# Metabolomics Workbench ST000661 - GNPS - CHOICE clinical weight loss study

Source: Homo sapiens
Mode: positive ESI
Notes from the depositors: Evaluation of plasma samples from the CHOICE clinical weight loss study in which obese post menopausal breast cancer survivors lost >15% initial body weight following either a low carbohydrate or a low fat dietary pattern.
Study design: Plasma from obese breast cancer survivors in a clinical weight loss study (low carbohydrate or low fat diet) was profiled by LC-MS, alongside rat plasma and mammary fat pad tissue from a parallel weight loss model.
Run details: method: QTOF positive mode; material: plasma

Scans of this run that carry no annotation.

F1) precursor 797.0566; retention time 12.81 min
'427.012','112'
'603.028','1000'
'797.057','501'

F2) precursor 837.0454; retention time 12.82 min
'393.036','97'
'448.993','691'
'643.020','407'
'819.039','1000'
'837.050','136'

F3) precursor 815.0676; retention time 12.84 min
'324.907','54'
'427.011','520'
'445.023','34'
'603.030','1000'
'621.040','975'
'797.058','606'
'815.070','426'

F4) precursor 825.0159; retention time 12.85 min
'352.869','45'
'353.043','37'
'427.011','35'
'454.977','121'
'454.994','34'
'544.886','99'
'588.948','83'
'629.999','46'
'630.991','1000'
'764.983','41'
'780.886','46'
'825.023','265'

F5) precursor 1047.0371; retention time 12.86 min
'658.988','304'
'659.039','34'
'750.919','43'
'834.005','38'
'851.997','31'
'853.024','212'
'1016.007','34'
'1029.037','1000'
'1047.042','348'

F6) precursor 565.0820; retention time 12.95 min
'116.968','44'
'195.036','290'
'268.950','39'
'310.997','58'
'329.008','146'
'353.045','31'
'371.055','1000'
'565.083','93'

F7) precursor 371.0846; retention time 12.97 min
'116.969','547'
'134.979','55'
'184.856','54'
'195.036','1000'
'268.949','130'
'295.002','32'
'310.997','152'
'329.006','309'
'353.044','83'

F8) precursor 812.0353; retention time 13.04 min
'441.986','128'
'515.903','47'
'618.004','1000'
'812.034','247'

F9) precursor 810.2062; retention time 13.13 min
'557.165','40'
'615.988','114'
'616.177','1000'
'618.000','91'
'810.205','750'

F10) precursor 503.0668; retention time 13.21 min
'59.065','158'
'116.967','276'
'195.036','1000'
'253.087','293'
'309.036','237'
'390.863','84'
'440.965','60'
'466.846','92'
'476.068','93'
'503.068','588'

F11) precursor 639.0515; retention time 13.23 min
'116.968','173'
'152.987','44'
'195.036','1000'
'329.009','32'
'371.057','308'
'389.063','175'
'445.021','131'
'578.854','43'
'594.832','43'
'594.941','58'
'602.792','58'
'612.041','73'
'620.824','66'

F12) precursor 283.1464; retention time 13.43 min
'96.952','124'
'114.963','1000'
'171.023','165'
'195.037','64'
'217.020','51'
'227.085','86'
